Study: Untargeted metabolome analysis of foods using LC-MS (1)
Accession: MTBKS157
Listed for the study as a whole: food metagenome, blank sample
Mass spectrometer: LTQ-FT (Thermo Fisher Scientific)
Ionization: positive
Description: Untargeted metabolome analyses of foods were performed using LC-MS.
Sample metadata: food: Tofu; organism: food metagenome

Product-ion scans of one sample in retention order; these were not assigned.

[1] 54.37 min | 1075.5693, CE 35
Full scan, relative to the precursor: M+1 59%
837.531	100
921.001	86

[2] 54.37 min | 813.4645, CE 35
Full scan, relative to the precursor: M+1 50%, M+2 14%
615.343	100
457.432	77
439.403	35
421.294	31
633.070	23
597.573	12
381.365	11
249.162	6
437.379	6
409.279	6
504.728	5
397.160	4

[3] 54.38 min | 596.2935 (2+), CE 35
559.603	100
577.429	93
542.320	76
798.390	58
575.135	56
420.995	42
422.319	40
278.994	38
489.175	35
578.544	33
815.830	20
521.290	17

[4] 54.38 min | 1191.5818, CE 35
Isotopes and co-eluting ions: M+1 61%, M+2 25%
823.434	100
825.279	72
1159.181	47
1104.122	44
774.721	34
829.525	34
411.194	14
1118.396	13
1095.305	12
718.276	9

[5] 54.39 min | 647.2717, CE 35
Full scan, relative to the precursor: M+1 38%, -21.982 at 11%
615.235	100
303.165	12
571.364	7
629.314	7

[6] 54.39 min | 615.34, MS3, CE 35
597.408	100
579.477	46
439.439	45
421.448	39
561.477	19
419.333	16
487.680	10
308.786	10
363.443	9
265.371	9
256.784	8
365.242	7
403.438	7
323.729	7
277.350	6
245.213	6
317.366	6
587.691	5
229.362	5
329.295	5
351.021	4
204.930	4

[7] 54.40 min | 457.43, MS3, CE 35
439.464	100
421.520	38
411.559	21
203.082	14
409.576	13
263.251	10
403.362	9
233.324	9
427.746	8
207.439	8
189.199	8
245.230	6
291.274	6
194.858	6
399.318	5
397.224	5
393.511	5
369.578	5
217.275	5
371.544	5
273.534	4
341.640	4

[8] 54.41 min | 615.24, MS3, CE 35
597.314	100
571.315	99
474.175	52
587.338	26
456.276	8
430.299	7
448.325	6
579.260	6
434.475	5
475.237	4

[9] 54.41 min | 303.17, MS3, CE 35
285.214	100

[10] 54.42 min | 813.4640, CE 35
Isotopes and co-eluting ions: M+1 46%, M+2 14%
615.482	100
457.301	81
439.200	66
421.389	29
597.357	28
633.040	24
579.449	13
614.852	12
381.083	5
409.312	5
365.256	5
399.279	4

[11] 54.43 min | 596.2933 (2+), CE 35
577.368	100
559.186	21
813.044	16
551.404	16
572.372	14
578.249	13
579.234	13
421.294	13
552.415	13
393.171	10
415.543	9
732.077	9
461.874	9
464.192	8
436.887	8
406.767	7
459.346	7
461.102	7
197.056	7
558.249	7
285.193	7
403.078	5

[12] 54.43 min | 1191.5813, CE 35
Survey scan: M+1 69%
597.761	100
993.788	81
607.080	67
1010.994	58
732.904	58
336.018	21
557.284	19

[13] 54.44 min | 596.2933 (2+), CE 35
813.157	100
578.271	26
579.123	21
945.296	20
761.137	16
500.439	12
246.762	11
588.773	11
421.573	10
561.502	10
878.353	10
682.235	9
514.960	9
397.408	8
629.557	8
551.491	8
455.458	8
564.800	8
393.329	8
517.699	7
370.492	6
932.648	5

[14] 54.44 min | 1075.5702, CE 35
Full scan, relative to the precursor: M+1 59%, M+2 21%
733.079	100
783.551	94
851.561	76
852.312	33

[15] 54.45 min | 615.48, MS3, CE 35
597.439	100
421.361	29
579.325	27
439.372	25
351.252	6
365.388	6
271.168	5
457.290	5
245.314	5
316.133	5
379.219	4
187.054	4
201.176	4

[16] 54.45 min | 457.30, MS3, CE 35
439.369	100
421.440	48
213.012	16
411.355	9
341.460	9
303.415	7
219.293	7
249.120	6
287.260	6
201.170	5
207.147	5
427.053	5
283.307	4
313.351	4
194.951	4
325.661	4

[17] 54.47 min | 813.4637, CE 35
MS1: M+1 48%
615.328	100
457.325	80
439.385	56
597.266	25
421.433	23
633.111	14
579.480	8
614.685	5
632.472	5
381.241	5

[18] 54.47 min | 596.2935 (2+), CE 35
577.407	100
499.675	76
788.956	44
572.905	40
442.202	40
578.400	32
675.310	31
529.778	25
284.552	23
553.218	23
461.308	22
957.040	21
188.033	18
560.252	16
945.197	14
184.248	13
421.984	13
403.321	12
199.023	12
450.715	12
246.792	11
660.093	9

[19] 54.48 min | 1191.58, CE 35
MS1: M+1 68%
1190.450	100

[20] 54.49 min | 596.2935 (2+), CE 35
813.159	100
578.545	51
499.429	30
535.259	26
421.298	23
268.269	14
515.091	14
247.198	14
456.236	13
579.703	13
576.393	12
283.098	11
552.209	10
689.951	10
433.912	10
526.372	10
945.681	9
798.750	9
409.148	8
439.383	8
304.341	8
379.182	7

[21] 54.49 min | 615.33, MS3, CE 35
597.407	100
579.434	56
351.233	28
439.476	21
421.352	20
457.370	19
269.437	10
299.146	9
189.120	7
273.447	7
263.090	6
505.626	6
376.978	6
313.484	5
311.053	5
487.195	5
449.298	5
245.192	5
443.375	5
417.077	5
357.145	5
517.560	4

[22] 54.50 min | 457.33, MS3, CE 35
439.423	100
421.453	81
411.343	13
303.204	11
207.057	11
175.252	9
343.147	8
438.767	7
399.386	6
203.283	6
409.328	6
262.818	6
329.184	5
427.406	5
219.055	4
195.275	4

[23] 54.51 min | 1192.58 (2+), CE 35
1914.039	100
1909.011	76
1946.151	67
1995.679	54
1984.901	39
1880.672	35
1917.029	32
1933.264	29
1997.412	29
1994.762	29
1996.491	21
1981.766	20
1912.032	18
1927.454	16
1968.701	16
1990.684	14
1998.869	14
1943.671	11
1959.335	10
1929.813	9
1973.693	9
1967.929	9

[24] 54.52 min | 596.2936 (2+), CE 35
813.235	100
945.175	29
578.055	26
579.359	22
509.289	19
863.562	13
573.151	12
553.127	9
561.406	9
855.099	8
568.932	8
499.815	8
886.447	8
343.093	8
814.052	7
421.475	7
443.314	6
559.368	6
510.255	6
361.140	6
267.221	6
560.606	6

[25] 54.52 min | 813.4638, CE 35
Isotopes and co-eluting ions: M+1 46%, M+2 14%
615.261	100
457.307	72
439.355	51
616.387	28
597.309	27
458.403	15
632.997	13
421.378	13
440.387	11
579.438	7
598.299	6
634.276	6
381.394	6
580.419	4
651.086	4

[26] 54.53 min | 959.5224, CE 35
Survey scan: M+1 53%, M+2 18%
621.760	100
941.507	81
826.341	66
453.457	64
830.400	63
813.190	44
876.045	42
615.430	41
589.731	38
305.322	26
658.197	23
931.358	17
471.384	12
527.509	9

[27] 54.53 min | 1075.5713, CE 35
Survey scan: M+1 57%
992.910	100
421.524	70
913.292	60

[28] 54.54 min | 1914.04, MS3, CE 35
1903.435	100
1897.529	39
1907.861	11
1857.118	9
1764.668	9
1845.198	5
1800.780	5
1882.191	4
1902.273	4

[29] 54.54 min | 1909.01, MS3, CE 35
1895.899	100
1829.167	88
1897.546	55
1895.111	22
1845.849	14
1855.621	13
1850.127	13
1899.581	12
1804.803	11
1902.301	9
1893.275	9
1904.739	9
1906.574	7
1784.299	6
1776.319	5
1878.563	5
1839.725	4

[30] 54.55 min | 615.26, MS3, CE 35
597.461	100
579.431	40
439.408	20
457.435	13
202.813	11
299.298	8
289.027	8
401.596	8
421.384	7
419.453	7
339.269	6
437.672	6
343.439	5
561.620	4

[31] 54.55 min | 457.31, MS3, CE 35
439.429	100
421.322	45
409.232	17
427.311	11
369.036	11
163.160	10
379.382	10
189.320	9
411.421	9
231.076	9
201.315	8
329.431	8
267.434	6
297.569	6
222.993	6
403.200	5
212.976	5
313.360	4

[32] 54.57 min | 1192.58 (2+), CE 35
1997.532	100
1994.159	75
1976.160	59
615.351	47
1998.337	46
1971.042	44
597.385	34
457.276	30
1875.087	25
1955.560	24
439.215	22
1996.394	22
1972.162	21
633.340	21
1882.559	21
1853.568	19
1992.284	19
1938.120	19
1964.048	17
1973.317	17
1986.553	15
1941.563	15

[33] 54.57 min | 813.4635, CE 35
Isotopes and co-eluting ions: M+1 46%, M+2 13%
615.258	100
457.285	96
439.330	52
597.347	30
421.319	27
633.101	23
579.520	12
458.195	6
616.396	5

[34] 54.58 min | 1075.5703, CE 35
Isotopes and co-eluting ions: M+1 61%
663.812	100
980.865	63
796.451	36
973.956	26
779.818	24
807.415	19
1013.701	17

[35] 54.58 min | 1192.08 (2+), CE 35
1995.206	100
1984.390	28
1989.045	21
1922.805	10
1991.670	9
1990.216	9
1932.998	9
1944.896	8
1986.909	6
1980.717	6
615.211	5
1761.020	5

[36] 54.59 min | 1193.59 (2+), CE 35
1955.013	100
1998.067	56
1961.812	52
1994.483	38
1945.273	32
1923.108	28
1915.454	27
1936.653	21
1961.158	19
1969.362	18
1840.846	17
1957.398	15
1982.729	15
1930.385	14
1919.196	14
1847.200	14
1894.950	13
1995.452	11
1934.393	10
1989.707	8
1962.596	8
1935.750	8

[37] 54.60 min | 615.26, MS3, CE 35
597.375	100
421.495	29
579.418	26
439.395	14
365.492	14
403.387	10
351.207	9
299.200	8
303.299	5
297.406	5
273.233	5
353.735	4
540.330	4
497.426	4
419.455	4
325.172	4

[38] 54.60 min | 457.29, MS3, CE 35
439.453	100
421.456	84
187.192	14
409.125	12
245.159	11
311.158	11
219.070	10
359.662	9
411.493	7
277.324	6
363.646	6
132.988	6
259.155	5
271.427	5
257.381	5
191.082	5
205.063	4
427.462	4

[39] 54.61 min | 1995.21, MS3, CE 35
1950.604	100
1991.923	52
1972.135	52
1947.072	36
1969.640	33
1979.847	24
1986.772	22
1977.577	21
1966.640	16
1927.193	11
1984.577	9
1985.593	9
1993.485	8
1943.482	8
1903.530	8
1974.200	7
1974.926	7
1842.118	6
1947.789	6
1965.791	5
1963.514	5
1953.979	5

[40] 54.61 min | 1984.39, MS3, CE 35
1961.887	100
1981.459	34
1973.315	25
1897.705	23
1924.834	20
1922.655	20
1973.921	18
1907.137	17
1954.270	17
1977.720	16
1801.776	16
1930.542	12
1975.800	11
1949.459	10
1932.791	9
1958.875	8
1944.241	8
1964.084	7
1969.327	7
1901.487	7
1856.681	6
1851.540	6

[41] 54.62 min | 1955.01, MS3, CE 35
1896.987	100
1924.780	44
1942.130	42
1939.311	36
1948.175	36
1892.760	20
1938.688	18
1906.203	15
1950.726	15
1776.073	12
1918.430	9
1949.092	8
1860.642	8
1850.838	7
1945.961	6
1823.049	6
1953.042	5
1927.231	5
1949.732	4

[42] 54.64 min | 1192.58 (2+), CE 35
1969.796	100
1928.945	86
1987.998	80
1989.611	69
1911.580	60
1926.318	50
1962.432	47
1918.748	37
1977.283	36
1847.337	35
615.389	33
1958.516	31
1930.169	31
1865.855	29
1939.992	27
1988.926	27
1996.298	26
1948.679	25
439.161	24
1974.130	19
597.388	18
1993.698	18

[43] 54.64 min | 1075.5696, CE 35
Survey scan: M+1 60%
1054.896	100
670.218	21
940.622	19
1033.646	13
611.731	11

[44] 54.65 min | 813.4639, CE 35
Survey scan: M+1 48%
615.311	100
457.286	87
439.367	42
597.444	27
421.364	24
616.329	24
633.030	22
458.341	15
440.395	14
579.481	10
598.327	8
422.311	6
634.302	5
651.088	5
399.302	4

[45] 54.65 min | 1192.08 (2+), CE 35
1926.619	100
1987.056	81
1960.103	70
1928.799	57
1949.481	44
615.416	40
1951.306	40
1959.070	35
1835.669	33
1922.194	24
1974.451	24
1991.087	24
1976.688	23
457.136	18
597.240	16
1892.359	15
1967.560	15
439.518	14
1953.514	12
1965.522	11
1823.863	11
438.876	10

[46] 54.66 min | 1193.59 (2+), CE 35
1973.601	100
1967.880	46
1975.836	36
1981.491	21
1990.097	11
1986.994	8
1994.419	8
1963.076	8
1974.794	7
1944.099	7
1989.283	6
1947.703	6
1963.958	6
1823.279	5
1811.027	5
1906.888	5
1952.418	4
1999.619	4

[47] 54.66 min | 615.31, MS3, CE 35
597.399	100
579.415	68
439.346	35
421.465	24
351.205	13
365.220	12
263.085	10
255.110	10
561.611	9
383.223	9
257.228	8
543.282	8
419.517	7
369.341	6
381.200	6
405.146	5

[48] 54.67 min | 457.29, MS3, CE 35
439.345	100
243.031	80
421.549	80
251.062	29
381.319	24
149.080	20
248.871	18
224.135	15
327.139	14
138.795	13
383.410	12
331.365	11
269.677	7

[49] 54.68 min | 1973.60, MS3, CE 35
1963.503	100
1964.893	38
1925.850	24
1953.325	21
1911.388	15
1968.952	12
1913.542	12
1893.145	11
1947.608	9
1832.893	8
1955.822	7
1970.144	6
1822.064	5
1939.987	5
1889.617	5
1872.131	4

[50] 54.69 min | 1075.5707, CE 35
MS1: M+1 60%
461.254	100
731.259	46
1032.442	18

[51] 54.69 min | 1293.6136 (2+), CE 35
1994.535	100
1990.936	36
1995.620	28
1982.722	18
1960.609	9
1842.153	7
1867.475	7
1958.660	6
1987.062	6
1914.462	6
1996.926	5
1998.943	5

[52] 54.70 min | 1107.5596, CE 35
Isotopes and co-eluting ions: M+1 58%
909.442	100
1085.103	71
666.148	53
976.649	39
1089.438	38
619.615	31
908.655	22
1081.065	21
977.799	16
1075.738	16
603.215	9

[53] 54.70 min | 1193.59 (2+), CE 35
1981.316	100
1992.460	44
1851.436	43
1993.450	36
1920.386	35
1972.634	20
1896.718	20
1904.809	18
1939.182	13
1997.640	12
1988.333	12
1894.339	12
1941.386	11
1839.158	10
1966.526	9
1994.271	9
1918.044	9
1911.340	8
1952.498	8
1895.283	7
1970.589	7
1762.422	7

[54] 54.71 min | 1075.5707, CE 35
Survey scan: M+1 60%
365.159	100
963.042	58
482.097	51

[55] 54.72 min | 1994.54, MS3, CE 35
1955.407	100
1808.132	67
1912.578	60
1957.578	35
1889.371	23
1949.131	20
1981.534	20
1989.313	19
1974.519	19
1919.499	16
1953.644	14
1950.265	14
1905.758	13
1865.257	13
1987.003	11
1913.841	11
1985.389	10
1927.847	9
1976.905	8
1977.905	8
1860.502	6
1936.932	6

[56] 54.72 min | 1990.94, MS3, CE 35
1971.254	100
1970.153	90
1941.478	63
1989.434	33
1968.506	28
1944.505	24
1890.587	16
1982.271	16
1988.716	14
1948.066	13
1880.022	11
1961.773	11
1983.907	10
1980.344	9
1953.702	7
1870.859	7
1905.779	6
1969.227	5
1987.169	5
1976.049	5
1933.675	5

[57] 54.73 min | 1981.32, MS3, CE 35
1976.922	100
1979.355	67
1883.296	60
1911.388	51
1942.886	23
1939.758	17
1917.022	15
1913.688	8
1952.546	8
1859.199	8
1894.117	8
1936.591	8
1978.367	7
1953.808	7
1938.067	6
1928.686	5
1972.194	5
1922.419	4
1974.888	4
1932.233	4
1741.756	4

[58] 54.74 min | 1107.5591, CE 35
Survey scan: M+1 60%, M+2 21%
909.189	100
907.787	69
846.243	50
711.557	43
827.307	40
908.442	30
726.352	19
1092.214	13

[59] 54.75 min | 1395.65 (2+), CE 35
1987.374	100
1997.383	94
1915.754	72
1930.711	65
1939.360	64
1973.680	63
1972.674	60
1943.271	52
1998.060	51
1983.483	48
1980.153	26
1921.094	25
1919.440	24
1982.242	23
1894.277	22
1985.255	22
1933.793	15
1967.969	13
1928.410	11
1956.678	10
1994.644	10
1833.297	9

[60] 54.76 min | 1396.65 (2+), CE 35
1990.098	100
1996.481	86
1971.022	68
1918.690	65
1981.515	42
1961.563	31
1942.758	23
1984.998	20
1965.142	18
1908.515	17
1978.929	16
1847.211	15
1993.048	15
1953.780	12
1950.372	8
1974.743	7
1968.327	7
1995.864	6
1978.161	6
1993.983	6
1995.068	5
1985.866	5
